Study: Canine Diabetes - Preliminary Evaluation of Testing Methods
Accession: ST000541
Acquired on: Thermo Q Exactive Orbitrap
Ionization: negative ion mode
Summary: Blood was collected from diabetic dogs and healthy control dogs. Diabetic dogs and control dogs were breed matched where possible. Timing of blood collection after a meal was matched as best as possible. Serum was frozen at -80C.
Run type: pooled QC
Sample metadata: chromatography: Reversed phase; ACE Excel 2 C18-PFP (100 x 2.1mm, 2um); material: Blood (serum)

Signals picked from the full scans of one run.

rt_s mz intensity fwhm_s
38 702.8797 1.6e5 2
38 784.8294 9.8e4 2
38 582.8816 5.5e5 2
38 650.8695 4.0e5 2
38 648.8768 3.5e5 1
38 786.8439 2.6e5 2
38 854.8311 1.7e5 2
38 178.9574 1.3e5 3
38 315.9354 1.2e5 2
38 770.8681 1.0e5 2
38 518.8943 4.2e5 2
38 718.8561 2.9e5 2
38 722.8590 2.2e5 2
38 462.8794 1.5e5 2
38 530.8693 1.5e5 2
38 734.8298 1.3e5 2
38 857.8384 1.1e5 2
38 802.8148 1.1e5 2
38 922.8136 1.0e5 2
38 382.9197 6.1e5 2
38 586.8817 3.2e5 2
38 380.9037 2.9e5 2
38 448.8902 2.4e5 2
38 598.8569 1.7e5 2
38 516.8780 1.6e5 2
38 789.8501 1.5e5 2
38 797.8373 1.5e5 2
38 858.8333 1.3e5 2
38 721.8628 1.3e5 2
38 652.8580 1.2e5 2
38 831.8314 1.1e5 2
39 450.9073 5.7e5 2
39 334.9238 4.1e5 2
39 358.9229 3.4e5 2
39 654.8698 2.8e5 2
39 670.8443 2.2e5 2
39 790.8470 1.8e5 2
39 666.8438 1.6e5 2
39 394.8917 1.5e5 2
39 398.8941 1.4e5 2
